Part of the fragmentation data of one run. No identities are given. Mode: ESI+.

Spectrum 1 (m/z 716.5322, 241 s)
716.5296;1.00
177.0914;0.12
391.2831;0.07
503.2792;0.04
133.0694;0.04
326.1774;0.03
149.0235;0.03
326.3387;0.02
184.0729;0.02
413.2997;0.02
324.3265;0.02
699.4502;0.02
698.4800;0.02
698.5098;0.02
221.1244;0.01
326.2412;0.01
325.3190;0.01
714.1574;0.01
698.4483;0.01
698.5453;0.01
663.4724;0.01
601.5212;0.01
326.3503;0.01

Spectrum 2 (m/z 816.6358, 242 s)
816.6367;1.00
798.5403;0.26
184.0740;0.14
799.6010;0.08
657.4982;0.07
780.5104;0.06
462.2971;0.05
639.5172;0.05
339.2861;0.05
675.5084;0.04
798.5909;0.04
780.5525;0.04
657.5289;0.03
639.4891;0.02
133.0877;0.02
398.3002;0.02
675.5378;0.02
631.5472;0.02
798.4864;0.02
755.5111;0.02
397.2891;0.02
393.3082;0.02
674.5082;0.02
737.4686;0.01
413.2910;0.01
631.5741;0.01
462.3181;0.01
413.2563;0.01
799.6540;0.01
353.2120;0.01
341.3349;0.01

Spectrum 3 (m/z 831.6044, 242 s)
413.2657;1.00
441.3357;0.27
184.0718;0.08
702.3741;0.06
813.5150;0.05
813.5673;0.05
828.9480;0.03

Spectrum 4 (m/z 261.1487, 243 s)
98.9778;1.00
160.0334;0.41
139.9968;0.38
99.9783;0.23
149.0197;0.23
149.0303;0.23
201.0671;0.20
160.0022;0.18
219.0836;0.07
159.0342;0.06

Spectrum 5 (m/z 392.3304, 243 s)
149.0231;1.00
150.0260;0.76
167.0336;0.19
168.0372;0.12
280.1624;0.11
71.0877;0.07
279.1596;0.07
57.0731;0.05
262.1521;0.04
113.1331;0.04
121.0288;0.04

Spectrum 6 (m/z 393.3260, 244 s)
149.0234;1.00
150.0266;0.93
151.0284;0.59
168.0372;0.13
167.0337;0.12
281.1646;0.12
169.0384;0.11
280.1620;0.08
71.0869;0.05
113.1327;0.04
57.0727;0.03

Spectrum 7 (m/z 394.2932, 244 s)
151.0278;1.00
394.2928;0.98
150.0268;0.93
149.0229;0.57
152.0302;0.41
169.0397;0.17
282.1684;0.13
168.0370;0.13
281.1610;0.10
170.0417;0.07
167.0326;0.06
71.0873;0.06
280.1630;0.05
113.1328;0.04
57.0727;0.03

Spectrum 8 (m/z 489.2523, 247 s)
489.2524;1.00
317.1060;0.50
204.9807;0.17
377.1276;0.11
273.1166;0.06
160.9905;0.05
99.0922;0.04
335.1175;0.04
169.0905;0.03

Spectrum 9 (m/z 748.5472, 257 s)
748.5490;1.00
184.0738;0.16
730.5365;0.16

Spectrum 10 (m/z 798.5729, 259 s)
798.5668;1.00
391.2845;0.31
184.0724;0.11
780.5535;0.05
149.0229;0.05
279.1598;0.03
167.0345;0.02
408.3127;0.01
261.1468;0.01

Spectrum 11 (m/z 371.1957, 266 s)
129.0541;1.00
147.0678;0.45
59.0634;0.41
259.1892;0.35
111.0443;0.35
354.3696;0.23
101.0590;0.17
241.1732;0.16
268.9909;0.11
267.0084;0.11
71.0882;0.10
312.1786;0.09
310.9105;0.09
88.1118;0.07
166.9488;0.05
89.1179;0.03
355.0833;0.03
312.1649;0.03

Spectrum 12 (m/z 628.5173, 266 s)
628.5132;1.00
485.3458;0.18
611.4833;0.15
359.2096;0.07
291.2248;0.04
611.4106;0.03
350.3347;0.03
371.1077;0.02
593.4263;0.02
121.0636;0.02
207.0320;0.01
355.0634;0.01
355.2044;0.01
524.3007;0.01
89.0584;0.01
350.3536;0.01
453.3556;0.01
371.0926;0.01
135.0768;0.01
355.0790;0.01
481.3944;0.01
238.1172;0.01
238.1611;0.01
319.1863;0.01
165.0880;0.01
71.0868;0.01
177.1046;0.01
267.0003;0.01
149.0975;0.01
593.4796;0.01
485.3899;0.01
133.0854;0.01
467.3921;0.01
281.0445;0.01
359.1889;0.01
119.0825;0.01

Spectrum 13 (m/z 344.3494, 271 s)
344.3495;1.00
327.0769;0.54
327.0073;0.14
250.9992;0.07
98.9846;0.05
303.1453;0.05
233.0421;0.05
174.9980;0.03
327.2194;0.03
215.0231;0.03

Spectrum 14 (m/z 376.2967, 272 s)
376.2970;1.00
341.3026;0.27
359.3151;0.14
267.2679;0.06
341.2672;0.06
57.0723;0.04
233.1046;0.03
359.2973;0.03
256.9598;0.03
341.3311;0.02
323.2203;0.02
316.2221;0.02
81.0652;0.02
71.0843;0.01
111.1122;0.01
109.1010;0.01
256.9723;0.01

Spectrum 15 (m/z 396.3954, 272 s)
396.3952;1.00
59.0623;0.88
338.3494;0.05
295.1924;0.03

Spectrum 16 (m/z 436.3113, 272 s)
391.2848;1.00
149.0230;0.70
419.3161;0.31
376.2849;0.27
279.1649;0.14
167.0388;0.10
261.1520;0.09
377.1222;0.08
374.2766;0.06
419.3769;0.05
376.3065;0.05
113.1281;0.05
261.0532;0.05
71.0846;0.04
167.0279;0.03
395.0857;0.03
377.1512;0.03

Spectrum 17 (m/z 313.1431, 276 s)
149.0232;1.00
91.0559;0.74
313.1398;0.56
205.0855;0.35
253.1582;0.04
170.0747;0.04
254.1439;0.04
253.2132;0.03

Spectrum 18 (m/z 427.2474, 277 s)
427.2517;1.00
179.0003;0.17
247.0638;0.10
164.9823;0.10
329.1564;0.03
88.1125;0.03
410.3906;0.02
409.3791;0.02
194.9930;0.02
410.3106;0.02
277.0863;0.01
344.3340;0.01
192.9800;0.01
180.9828;0.01
261.0899;0.01
263.0652;0.01
325.1963;0.01
287.2475;0.01

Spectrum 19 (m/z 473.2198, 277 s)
417.1602;1.00
473.2234;0.52
361.0967;0.10
147.0208;0.10
165.0305;0.05
305.0337;0.05
229.0025;0.04
361.1945;0.04

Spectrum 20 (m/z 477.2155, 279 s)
417.1595;1.00
335.1769;0.44
361.0961;0.34
279.1121;0.21
271.2061;0.16
305.0320;0.14
223.0508;0.13
215.1423;0.09
477.2197;0.09
59.0625;0.07
243.1739;0.04

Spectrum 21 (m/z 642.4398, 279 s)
625.3205;1.00
625.4082;0.40
642.4354;0.26
569.2645;0.14
513.1978;0.09
119.0871;0.08
512.1964;0.06
624.3077;0.05
509.1747;0.05
505.3558;0.04
487.3399;0.04
457.1368;0.04
512.1776;0.04
568.2749;0.04
385.3075;0.03

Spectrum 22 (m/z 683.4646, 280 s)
623.3154;1.00
622.3110;0.17
567.2511;0.16
511.1903;0.13
624.4370;0.11
510.1856;0.08
500.4418;0.07
566.2528;0.06
455.1282;0.03

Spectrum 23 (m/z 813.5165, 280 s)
813.5196;1.00
377.1843;0.12
595.3527;0.08
219.1761;0.06
757.4578;0.05
796.5086;0.02
184.0744;0.02
248.1656;0.02
536.4770;0.02
628.5263;0.02
539.2986;0.02
643.2867;0.02
701.3839;0.01
312.2644;0.01
753.1761;0.01
313.2471;0.01
539.2769;0.01
388.2959;0.01
628.5725;0.01
539.2629;0.01
386.2704;0.01
386.3112;0.01

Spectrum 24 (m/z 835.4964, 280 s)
772.5146;1.00
772.5494;0.78
219.1746;0.72
643.2850;0.64
215.1263;0.63
220.1802;0.56
818.5181;0.56
621.3121;0.56
622.3097;0.56
215.1490;0.43
617.3069;0.35
818.4785;0.32
770.5276;0.31
748.5081;0.31
706.3716;0.30
214.1581;0.29
582.3574;0.27
748.5602;0.23
694.5247;0.22
301.2130;0.20
386.2808;0.17
215.1709;0.17
817.5408;0.16
777.6038;0.16
775.3541;0.16
660.3719;0.14
622.3370;0.14
748.5435;0.12
184.0772;0.11
385.2897;0.11
364.1986;0.11

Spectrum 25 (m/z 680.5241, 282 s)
621.3095;1.00
680.5199;0.45
59.0630;0.40
184.0723;0.29
509.1841;0.21
565.2452;0.18
622.3156;0.05
60.0646;0.04
453.1189;0.04
335.1779;0.04
678.1863;0.04
279.1147;0.03

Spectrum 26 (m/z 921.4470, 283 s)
643.2905;1.00
921.4398;0.65
301.1404;0.17

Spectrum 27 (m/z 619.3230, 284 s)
478.4239;1.00
565.2602;0.24
196.1652;0.12
279.1536;0.06
619.3244;0.06

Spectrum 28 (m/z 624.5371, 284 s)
512.1949;1.00
568.2585;0.86
511.1933;0.62
624.5422;0.51
567.2571;0.25
455.1299;0.22
456.1308;0.19
337.1839;0.11
224.0540;0.10
225.0598;0.10
280.1212;0.09
223.0507;0.09
281.1236;0.09
454.1292;0.09
336.1843;0.08
510.1963;0.08
435.1671;0.08
272.2079;0.07
273.2165;0.07
279.1151;0.05
436.1693;0.05
335.1767;0.05
399.0629;0.05
400.0695;0.05
271.2079;0.04
510.1745;0.04
216.1479;0.04
282.1213;0.04
456.1599;0.04
566.2620;0.04
177.1098;0.04
298.1320;0.03
214.1666;0.03

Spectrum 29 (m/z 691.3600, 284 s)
691.3599;1.00
71.0617;0.15
413.2669;0.07
184.0759;0.06
301.1341;0.02
413.2902;0.01
674.3712;0.01

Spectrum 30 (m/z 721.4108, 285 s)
721.4095;1.00
184.0727;0.43
101.1074;0.15
467.3621;0.07
703.5795;0.05
101.0707;0.02
100.1119;0.02
185.0773;0.02

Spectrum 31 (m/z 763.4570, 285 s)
143.1540;1.00
763.4539;0.87
703.3035;0.27
143.1172;0.25
184.0735;0.23
338.2778;0.16
746.5048;0.15
337.2710;0.15
312.2610;0.14
311.2567;0.11
745.5543;0.10
643.2766;0.10
728.5045;0.08
185.0749;0.06
622.4883;0.05
578.5254;0.04
505.3365;0.04
621.2941;0.03

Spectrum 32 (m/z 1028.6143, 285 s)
621.3105;1.00
638.3340;0.49
1028.6111;0.33
565.2468;0.07
509.1824;0.05

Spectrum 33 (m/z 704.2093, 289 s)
704.2126;1.00
373.0970;0.19
447.1191;0.16
357.0684;0.16
371.1006;0.15
431.0838;0.13
355.0703;0.12
184.0732;0.11
372.1034;0.10
429.0904;0.10
669.1756;0.09
445.1210;0.08
356.0733;0.07
644.2974;0.06
446.1291;0.06
343.0125;0.06
281.0564;0.05
223.0597;0.05
430.0868;0.04
341.0177;0.04
266.9991;0.04
283.0464;0.03
342.0227;0.03
185.0761;0.03
297.0757;0.03
225.0595;0.02
282.0565;0.02
268.9945;0.02
299.0806;0.02
653.1375;0.02
341.0416;0.02
207.0347;0.02
224.0644;0.01
268.0014;0.01
373.1294;0.01
505.0974;0.01

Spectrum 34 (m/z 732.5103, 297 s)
732.5101;1.00
547.4661;0.24
591.5029;0.19
184.0738;0.17
573.4895;0.14
337.2817;0.07
714.5183;0.05
339.2862;0.04
714.4922;0.03
591.4689;0.03
591.5533;0.02
714.4700;0.02
674.4766;0.02
674.5133;0.02
672.2608;0.02
186.0609;0.02
549.4636;0.02
543.4455;0.02
111.0945;0.02
217.1860;0.01
339.3104;0.01
730.1954;0.01
311.2512;0.01
573.4596;0.01
547.3152;0.01
306.1842;0.01

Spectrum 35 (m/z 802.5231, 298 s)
784.5842;1.00
184.0722;0.79

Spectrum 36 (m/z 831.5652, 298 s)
413.2687;1.00
441.3003;0.75
773.5470;0.33
184.0691;0.12
441.3281;0.09
828.9824;0.08
813.5543;0.08
219.1715;0.06
773.6053;0.06
758.4097;0.06
690.5068;0.05
771.4833;0.04
771.5398;0.04

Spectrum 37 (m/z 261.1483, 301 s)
98.9742;1.00
201.0208;0.43
99.9796;0.32
141.0085;0.32
158.9987;0.19
160.0358;0.15
202.1460;0.11
140.0013;0.09
159.9965;0.05

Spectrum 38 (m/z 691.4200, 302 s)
413.2642;1.00
184.0728;0.74
691.4128;0.34
301.1419;0.28
185.0742;0.14

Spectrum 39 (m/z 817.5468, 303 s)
817.5483;1.00
688.3935;0.48
744.4514;0.27
219.1735;0.20
632.3339;0.13
800.5190;0.13
526.2908;0.11
470.2286;0.08
364.1865;0.06
163.1115;0.06
576.2704;0.04
184.0726;0.02
799.5583;0.02

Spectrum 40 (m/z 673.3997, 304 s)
673.3936;1.00
184.0759;0.37
184.0635;0.22
416.0374;0.11

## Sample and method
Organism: Homo sapiens
Study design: Huh-7 (HuH-7 Lok) hepatoma cells with stable overexpression or shRNA knockdown of NAFLD-associated genes (GCKR, PPP1R3B, TM6SF2) were lipid-starved and loaded with oleic acid. Untargeted lipidomics compares each modified line with its vector or non-targeting control.
Material: cultured hepatoma cells
Treatment: oleic acid 200 uM
Medium: delipidated serum DMEM
Time: 24 h
Genotype: GCKR wild-type overexpression
Strain: HuH-7 Lok
Method: positive mode QTOF lipidomics
Study: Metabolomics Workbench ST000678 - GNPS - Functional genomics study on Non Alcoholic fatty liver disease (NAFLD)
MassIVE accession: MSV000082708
